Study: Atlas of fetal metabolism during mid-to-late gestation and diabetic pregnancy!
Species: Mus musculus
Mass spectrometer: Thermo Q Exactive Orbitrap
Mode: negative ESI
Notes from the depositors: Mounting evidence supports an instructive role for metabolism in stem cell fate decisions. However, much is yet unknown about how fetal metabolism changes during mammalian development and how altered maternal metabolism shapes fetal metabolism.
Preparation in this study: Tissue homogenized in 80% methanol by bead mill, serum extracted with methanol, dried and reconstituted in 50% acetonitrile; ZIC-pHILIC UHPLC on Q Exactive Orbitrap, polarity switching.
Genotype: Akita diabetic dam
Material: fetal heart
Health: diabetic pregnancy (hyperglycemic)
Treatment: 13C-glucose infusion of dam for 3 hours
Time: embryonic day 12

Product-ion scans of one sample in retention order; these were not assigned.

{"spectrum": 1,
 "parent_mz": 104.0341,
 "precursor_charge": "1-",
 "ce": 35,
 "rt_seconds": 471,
 "x": [60.0078,72.0078,74.0234,104.0340],
 "h": [717,999,927,656]}

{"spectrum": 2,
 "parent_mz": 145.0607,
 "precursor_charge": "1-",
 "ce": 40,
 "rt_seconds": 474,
 "x": [85.0282,85.0475,87.0074,102.0548,103.0279,103.0581,103.0845,129.0375,130.0408],
 "h": [20,10,30,115,17,999,15,491,18]}

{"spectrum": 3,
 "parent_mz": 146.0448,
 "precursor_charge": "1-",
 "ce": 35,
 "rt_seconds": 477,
 "x": [102.0254,102.0547,102.0801,128.0340,146.0447],
 "h": [15,999,16,575,402]}

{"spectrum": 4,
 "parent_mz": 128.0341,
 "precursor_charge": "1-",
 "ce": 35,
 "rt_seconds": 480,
 "x": [66.0335,75.0404,79.9558,82.0284,100.9869,128.0340],
 "h": [21,7,12,32,8,999]}

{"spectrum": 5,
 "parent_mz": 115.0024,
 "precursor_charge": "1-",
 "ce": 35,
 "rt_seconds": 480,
 "x": [59.0123,68.9946,71.0125,71.0489,87.0074,115.0024],
 "h": [34,82,999,90,52,34]}

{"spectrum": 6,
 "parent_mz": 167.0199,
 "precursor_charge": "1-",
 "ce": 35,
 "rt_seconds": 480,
 "x": [68.9944,72.0078,74.0221,78.9577,79.9561,80.9556,80.9639,95.9604,96.9685,121.0281,124.0063,125.0098,136.0065,137.0099,150.0158,167.0201],
 "h": [999,19,18,33,299,34,135,39,22,22,49,55,38,20,23,129]}

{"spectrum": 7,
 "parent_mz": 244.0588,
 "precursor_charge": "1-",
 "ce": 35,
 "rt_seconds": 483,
 "x": [60.9918,78.9577,78.9779,95.9605,96.9443,96.9683,122.9840,138.9790,152.0107],
 "h": [629,999,18,309,14,700,259,42,201]}

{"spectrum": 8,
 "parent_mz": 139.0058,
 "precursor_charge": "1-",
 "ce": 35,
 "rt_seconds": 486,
 "x": [53.9817,73.0280,77.0047,78.0936,78.9576,133.0020],
 "h": [251,999,304,317,337,336]}

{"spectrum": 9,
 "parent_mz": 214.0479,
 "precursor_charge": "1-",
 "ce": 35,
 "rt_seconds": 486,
 "x": [78.9577,139.9665,139.9872,140.0106,152.9948,171.0053,214.0481],
 "h": [614,16,13,999,234,23,393]}

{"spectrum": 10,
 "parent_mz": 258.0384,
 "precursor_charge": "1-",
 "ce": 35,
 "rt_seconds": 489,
 "x": [78.9576,102.0550,110.9840,128.0340,146.0449],
 "h": [42,271,52,348,999]}

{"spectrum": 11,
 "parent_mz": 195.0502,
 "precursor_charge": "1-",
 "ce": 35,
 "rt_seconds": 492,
 "x": [57.0332,59.0126,71.0125,72.9918,75.0074,78.9576,85.0282,87.0075,89.0231,99.0074,101.0227,107.0491,111.0076,129.0181,141.0180,159.0289,177.0397,195.0502],
 "h": [25,61,97,63,999,15,92,135,91,186,27,22,32,481,29,189,62,779]}

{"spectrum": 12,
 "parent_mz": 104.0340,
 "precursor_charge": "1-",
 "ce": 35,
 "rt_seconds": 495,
 "x": [60.0078,61.0721,72.0078,74.0234,104.0340],
 "h": [510,14,973,999,589]}

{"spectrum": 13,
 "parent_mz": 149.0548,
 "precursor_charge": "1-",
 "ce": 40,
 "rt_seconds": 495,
 "x": [103.0580,104.0323,104.0615,104.0874,105.0648,131.0442,149.0549],
 "h": [31,23,999,11,424,636,328]}

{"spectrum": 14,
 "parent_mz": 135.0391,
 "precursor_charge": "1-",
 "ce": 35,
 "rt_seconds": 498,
 "x": [73.0193,74.0145,74.0229,75.0076,87.0441,89.0425,90.0218,90.0458,90.0670,90.9699,91.0492,117.0286,118.0126,135.0390],
 "h": [98,12,41,42,11,22,19,999,16,62,391,81,423,719]}

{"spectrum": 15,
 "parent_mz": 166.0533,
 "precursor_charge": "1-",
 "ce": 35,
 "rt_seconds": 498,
 "x": [79.9560,80.9639,122.0237,122.0319,124.0061,136.0060,149.0015,166.0533],
 "h": [373,39,71,12,175,5,11,999]}

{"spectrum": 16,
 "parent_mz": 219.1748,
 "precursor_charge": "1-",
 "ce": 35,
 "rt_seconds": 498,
 "x": [219.0771,219.0992,219.1749,219.2106,219.2600],
 "h": [7,6,999,11,13]}

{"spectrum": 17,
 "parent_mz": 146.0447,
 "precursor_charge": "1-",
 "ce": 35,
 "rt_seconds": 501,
 "x": [102.0547,102.0820,128.0340,146.0447],
 "h": [999,20,525,392]}

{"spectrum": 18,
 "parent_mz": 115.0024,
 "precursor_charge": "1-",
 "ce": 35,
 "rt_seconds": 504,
 "x": [59.0125,68.9944,71.0125,71.0488,72.0159,115.0024],
 "h": [56,100,999,96,117,109]}

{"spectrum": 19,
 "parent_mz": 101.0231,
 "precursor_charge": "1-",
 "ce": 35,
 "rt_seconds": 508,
 "x": [55.0175,56.9945,57.0333,60.9918,71.0125,83.0124,99.0414,101.0234],
 "h": [45,999,41,528,45,65,23,55]}

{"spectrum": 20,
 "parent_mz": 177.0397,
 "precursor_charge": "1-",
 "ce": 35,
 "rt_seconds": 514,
 "x": [59.0124,62.9498,63.9192,69.0297,71.0125,87.0071,89.0231,90.9222,108.9327,128.0498,161.0447],
 "h": [644,350,325,384,999,840,661,903,485,405,480]}

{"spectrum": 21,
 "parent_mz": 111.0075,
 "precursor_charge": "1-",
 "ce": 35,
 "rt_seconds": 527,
 "x": [68.9945,69.0332,85.0282,103.9808],
 "h": [999,155,121,87]}

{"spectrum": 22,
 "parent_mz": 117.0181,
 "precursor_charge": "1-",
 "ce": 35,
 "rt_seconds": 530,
 "x": [60.9919,73.0282,99.0074,117.0181],
 "h": [14,999,86,234]}

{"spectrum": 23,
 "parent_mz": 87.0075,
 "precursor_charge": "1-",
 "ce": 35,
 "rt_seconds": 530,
 "x": [59.0126,65.9104,71.0124,73.0101,87.0076],
 "h": [600,350,999,783,364]}

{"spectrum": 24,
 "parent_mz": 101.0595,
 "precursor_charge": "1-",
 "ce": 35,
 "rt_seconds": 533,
 "x": [57.0333,59.0126,59.0238,59.0488,62.9742,73.9837,92.1237,99.0454],
 "h": [550,999,180,98,50,59,57,56]}

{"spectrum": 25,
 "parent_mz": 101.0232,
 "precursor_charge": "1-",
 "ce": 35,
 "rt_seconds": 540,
 "x": [56.9945,57.0332,60.9918,71.0125,73.0281,94.9556,99.0413,101.0231],
 "h": [999,44,522,27,37,18,48,169]}

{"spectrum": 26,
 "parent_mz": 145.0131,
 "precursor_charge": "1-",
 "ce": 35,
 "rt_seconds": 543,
 "x": [56.9945,57.0332,71.0127,73.0282,83.0127,83.0490,87.0077,99.0079,100.9847,100.9952,101.0231,101.0596,115.0028,145.0134],
 "h": [81,88,45,107,31,27,16,14,18,12,999,23,19,93]}

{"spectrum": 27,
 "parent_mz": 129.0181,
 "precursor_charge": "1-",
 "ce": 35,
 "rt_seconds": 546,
 "x": [57.0333,58.9925,67.0176,68.9944,83.0124,85.0283,111.0076,111.0442,129.0172],
 "h": [75,999,127,858,37,202,37,26,55]}

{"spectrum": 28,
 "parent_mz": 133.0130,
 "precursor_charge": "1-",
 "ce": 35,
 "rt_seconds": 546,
 "x": [71.0125,72.9918,87.0075,89.0231,90.9700,96.9684,114.9703,115.0024,115.0390,133.0130],
 "h": [410,85,19,66,15,20,16,999,10,362]}

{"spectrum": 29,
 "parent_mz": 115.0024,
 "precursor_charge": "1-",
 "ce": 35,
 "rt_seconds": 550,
 "x": [59.0125,68.9943,71.0125,71.0487,115.0024],
 "h": [51,96,999,101,100]}

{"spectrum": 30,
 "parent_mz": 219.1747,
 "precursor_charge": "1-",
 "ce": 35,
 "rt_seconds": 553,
 "x": [219.0951,219.1311,219.1749,219.2669],
 "h": [10,12,999,9]}

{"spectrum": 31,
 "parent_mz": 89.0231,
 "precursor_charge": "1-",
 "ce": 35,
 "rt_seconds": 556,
 "x": [59.0125,60.9766,60.9916,71.0127,73.0103,89.0231],
 "h": [32,16,17,28,51,999]}

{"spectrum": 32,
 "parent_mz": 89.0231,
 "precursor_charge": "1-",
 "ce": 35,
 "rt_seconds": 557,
 "x": [59.0124,63.9677,63.9962,74.9894,75.9608],
 "h": [195,76,65,999,189]}

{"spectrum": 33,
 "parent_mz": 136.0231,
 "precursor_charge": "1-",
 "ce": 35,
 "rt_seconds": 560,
 "x": [72.0159,73.0192,73.9952,74.0227,74.9986,91.0299,92.0330,109.9409,116.0058,118.0125,118.0473,136.0230],
 "h": [16,293,45,130,42,43,21,38,20,999,15,408]}

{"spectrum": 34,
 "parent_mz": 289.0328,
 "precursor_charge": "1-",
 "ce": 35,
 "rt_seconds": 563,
 "x": [78.9577,87.0074,96.9398,96.9452,96.9683,96.9943,101.0232,129.0179,138.9787,190.9515,199.0007],
 "h": [209,42,12,12,999,17,16,13,34,27,38]}

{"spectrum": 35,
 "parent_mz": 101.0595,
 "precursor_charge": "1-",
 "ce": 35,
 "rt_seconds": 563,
 "x": [57.0333,59.0125,59.0488,79.0287],
 "h": [187,999,67,26]}

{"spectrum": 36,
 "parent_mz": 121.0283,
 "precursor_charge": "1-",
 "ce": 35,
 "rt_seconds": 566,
 "x": [77.0383,93.0333,94.9915,108.0206,121.0283],
 "h": [18,89,25,17,999]}

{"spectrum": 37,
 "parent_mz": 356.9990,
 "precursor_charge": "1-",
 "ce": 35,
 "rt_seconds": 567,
 "x": [78.9577,96.9442,96.9683,96.9958,138.9788,168.9897,199.0004,258.9782,259.0220],
 "h": [226,16,999,15,46,44,69,12,190]}

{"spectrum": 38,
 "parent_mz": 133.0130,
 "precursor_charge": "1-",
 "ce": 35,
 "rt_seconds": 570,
 "x": [71.0125,72.9918,87.0074,89.0231,114.9663,114.9745,115.0025,115.0347,133.0130],
 "h": [419,96,13,73,10,11,999,19,405]}

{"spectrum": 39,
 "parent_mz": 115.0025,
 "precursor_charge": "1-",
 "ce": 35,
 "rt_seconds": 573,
 "x": [59.0125,62.9289,68.9945,71.0125,115.0027],
 "h": [23,18,47,999,86]}

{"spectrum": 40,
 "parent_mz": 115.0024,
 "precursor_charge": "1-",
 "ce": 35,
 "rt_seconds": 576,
 "x": [54.0286,60.9918,72.0161,72.9685,73.0194,73.0282,74.9926,99.0079],
 "h": [76,924,129,299,175,999,161,146]}

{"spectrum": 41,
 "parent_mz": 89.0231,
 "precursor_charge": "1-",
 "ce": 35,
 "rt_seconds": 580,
 "x": [59.0127,73.0103,89.0231],
 "h": [26,51,999]}

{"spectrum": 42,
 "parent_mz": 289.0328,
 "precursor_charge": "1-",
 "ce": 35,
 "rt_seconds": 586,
 "x": [50.9451,50.9476,59.9005,78.9538,78.9574,87.0076,96.9683,101.0232,114.0195,114.0548,115.0029,131.0816,132.0293,156.0767,157.1032,173.1034,176.9836],
 "h": [31,24,24,28,140,79,999,39,25,30,34,95,121,57,24,51,30]}

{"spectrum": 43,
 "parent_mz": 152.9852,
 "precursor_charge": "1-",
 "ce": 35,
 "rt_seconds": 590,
 "x": [67.0174,67.0288,78.9577,82.9597,83.0124,111.0073,111.0187],
 "h": [524,999,226,447,670,281,974]}

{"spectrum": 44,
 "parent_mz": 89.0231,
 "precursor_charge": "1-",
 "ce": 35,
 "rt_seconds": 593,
 "x": [59.0125,72.9916,74.9894,75.9002,75.9611],
 "h": [119,77,999,63,119]}

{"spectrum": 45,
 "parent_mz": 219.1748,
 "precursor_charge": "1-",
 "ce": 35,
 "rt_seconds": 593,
 "x": [219.0768,219.1015,219.1749,219.2186,219.2594],
 "h": [7,6,999,8,14]}

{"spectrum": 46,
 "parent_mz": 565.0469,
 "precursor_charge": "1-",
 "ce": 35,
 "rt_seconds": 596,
 "x": [78.9577,96.9683,111.0188,138.9790,150.9792,158.9246,174.9796,176.9355,192.9898,211.0002,241.0119,259.0218,272.9572,280.0233,320.9777,323.0285,384.9852,402.9951],
 "h": [999,621,98,64,75,249,33,35,27,188,170,31,170,105,80,539,105,30]}

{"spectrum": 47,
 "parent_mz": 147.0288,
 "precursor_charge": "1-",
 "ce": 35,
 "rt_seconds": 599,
 "x": [51.9733,57.0333,59.0125,60.9983,75.0074,85.0281,87.0075,103.0582,129.0180,137.0919,147.0284],
 "h": [169,217,344,154,188,480,450,247,401,206,999]}

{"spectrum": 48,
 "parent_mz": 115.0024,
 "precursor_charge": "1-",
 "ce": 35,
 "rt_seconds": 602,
 "x": [68.9943,71.0125,71.0489,115.0026],
 "h": [168,999,142,147]}

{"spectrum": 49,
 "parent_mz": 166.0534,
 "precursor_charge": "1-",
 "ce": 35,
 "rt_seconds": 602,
 "x": [79.9560,80.9639,122.0318,166.0533],
 "h": [339,32,12,999]}

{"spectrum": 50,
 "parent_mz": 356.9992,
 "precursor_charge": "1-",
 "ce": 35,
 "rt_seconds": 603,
 "x": [78.9577,96.9451,96.9683,96.9950,138.9788,168.9897,199.0004,259.0222],
 "h": [236,15,999,15,72,61,78,155]}

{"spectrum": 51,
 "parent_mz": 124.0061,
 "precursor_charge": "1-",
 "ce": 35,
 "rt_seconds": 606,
 "x": [53.5334,61.5251,65.2163,75.1116,75.5339,79.9561,91.2434,107.5253,124.0061],
 "h": [66,65,64,63,69,454,122,80,999]}

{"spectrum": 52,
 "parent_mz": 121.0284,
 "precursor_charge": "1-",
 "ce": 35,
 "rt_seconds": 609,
 "x": [65.9970,93.0332,94.9916,121.0283],
 "h": [29,130,107,999]}

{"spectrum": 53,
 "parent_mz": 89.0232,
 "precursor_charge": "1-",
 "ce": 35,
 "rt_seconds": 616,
 "x": [60.9918,71.0121,73.0101,89.0231],
 "h": [999,22,80,817]}

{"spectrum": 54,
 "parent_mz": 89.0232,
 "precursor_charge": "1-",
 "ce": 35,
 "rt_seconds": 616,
 "x": [59.0125,66.0471,69.0696,74.9894,75.9607],
 "h": [176,73,73,999,119]}

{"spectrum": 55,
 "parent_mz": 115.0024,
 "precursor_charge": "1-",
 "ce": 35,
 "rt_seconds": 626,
 "x": [59.0123,60.9988,68.9944,71.0125,71.0489,73.0394,115.0022],
 "h": [46,41,150,999,138,72,76]}

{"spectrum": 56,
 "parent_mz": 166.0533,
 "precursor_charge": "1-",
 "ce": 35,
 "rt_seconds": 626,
 "x": [79.9356,79.9560,80.9639,122.0235,122.0318,166.0533],
 "h": [6,334,22,7,11,999]}

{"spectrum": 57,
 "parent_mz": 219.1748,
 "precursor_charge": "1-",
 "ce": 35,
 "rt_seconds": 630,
 "x": [96.9591,98.9545,219.1750],
 "h": [6,5,999]}

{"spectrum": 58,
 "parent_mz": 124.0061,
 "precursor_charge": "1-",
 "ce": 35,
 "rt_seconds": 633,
 "x": [63.0620,79.9558,124.0062],
 "h": [156,367,999]}

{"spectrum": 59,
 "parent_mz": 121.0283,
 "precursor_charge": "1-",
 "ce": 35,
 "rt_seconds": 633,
 "x": [55.9981,85.9660,93.0333,94.9918,121.0282],
 "h": [15,18,108,113,999]}

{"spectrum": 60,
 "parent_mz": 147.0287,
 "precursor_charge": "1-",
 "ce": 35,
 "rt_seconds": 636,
 "x": [64.0282,77.0053,84.8646,87.0073,132.9900,147.0283],
 "h": [250,241,246,452,321,999]}

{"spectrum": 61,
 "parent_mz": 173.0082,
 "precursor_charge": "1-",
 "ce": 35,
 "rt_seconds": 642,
 "x": [85.0282,85.0502,111.0075,129.0181,154.9464,154.9590],
 "h": [999,17,89,153,31,32]}

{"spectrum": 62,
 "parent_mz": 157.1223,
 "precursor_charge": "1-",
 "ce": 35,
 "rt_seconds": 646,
 "x": [78.9576,90.9701,113.0596,157.1223],
 "h": [45,434,71,999]}

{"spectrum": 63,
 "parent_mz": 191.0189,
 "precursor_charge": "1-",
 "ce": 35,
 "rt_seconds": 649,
 "x": [57.0332,85.0282,87.0074,111.0075,111.0380,129.0181,173.0083,191.0187],
 "h": [34,328,482,999,15,63,11,62]}

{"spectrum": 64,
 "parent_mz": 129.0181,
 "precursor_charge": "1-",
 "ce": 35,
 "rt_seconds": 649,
 "x": [58.9925,67.0175,68.9944,74.0686,85.0282,85.0491,129.0174],
 "h": [588,16,523,13,999,22,74]}

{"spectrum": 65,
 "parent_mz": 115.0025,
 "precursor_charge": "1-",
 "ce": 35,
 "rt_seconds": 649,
 "x": [68.9943,69.0313,71.0125,71.0489,115.0029],
 "h": [156,48,999,94,85]}

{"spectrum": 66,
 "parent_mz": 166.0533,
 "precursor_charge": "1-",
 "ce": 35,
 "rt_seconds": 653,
 "x": [79.9560,80.9638,122.0315,166.0533],
 "h": [343,31,8,999]}

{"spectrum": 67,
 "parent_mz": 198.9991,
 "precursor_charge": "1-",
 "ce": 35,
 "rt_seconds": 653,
 "x": [58.9925,68.0129,68.9944,78.9576,111.0187,128.9591,128.9956,129.0158,130.9912,146.9864,154.9587,155.0092,158.9856,176.9405,180.9419,185.2097],
 "h": [187,67,254,63,51,13,999,20,22,140,11,46,10,22,10,11]}

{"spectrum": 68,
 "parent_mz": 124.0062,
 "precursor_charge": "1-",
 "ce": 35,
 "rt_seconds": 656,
 "x": [79.9561,124.0063],
 "h": [308,999]}

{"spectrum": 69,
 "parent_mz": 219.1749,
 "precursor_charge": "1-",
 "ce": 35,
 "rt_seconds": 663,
 "x": [219.0984,219.1749,219.2638],
 "h": [8,999,10]}

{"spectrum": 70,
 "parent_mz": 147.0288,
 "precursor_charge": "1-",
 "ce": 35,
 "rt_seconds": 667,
 "x": [59.0126,75.0079,85.0281,87.0073,96.9044,96.9370,119.8980,129.0174,147.0285],
 "h": [321,328,889,916,282,267,331,332,999]}

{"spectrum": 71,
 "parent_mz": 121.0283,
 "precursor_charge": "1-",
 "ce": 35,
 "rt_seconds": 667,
 "x": [93.0331,94.9917,121.0282],
 "h": [124,150,999]}

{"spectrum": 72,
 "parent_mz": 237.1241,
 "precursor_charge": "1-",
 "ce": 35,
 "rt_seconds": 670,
 "x": [52.9959,59.0126,78.9577,166.0536,193.1339,200.8997,218.9106,223.8715,237.1241],
 "h": [27,49,239,329,129,40,82,26,999]}

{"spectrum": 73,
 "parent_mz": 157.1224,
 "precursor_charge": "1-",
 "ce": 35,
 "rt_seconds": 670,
 "x": [63.0255,69.0331,74.9924,78.9576,86.0648,90.9477,90.9701,90.9947,113.0593,115.1397,132.9776,157.1224],
 "h": [14,23,86,63,18,20,999,26,77,21,17,835]}

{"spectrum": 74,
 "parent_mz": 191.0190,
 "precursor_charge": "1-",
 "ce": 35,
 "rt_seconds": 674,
 "x": [57.0332,72.9917,73.0281,85.0282,87.0074,99.0073,101.0230,103.0387,110.9770,111.0075,117.0181,129.0180,154.9975,173.0080,191.0188],
 "h": [21,85,66,393,292,12,17,11,17,999,127,108,106,103,68]}
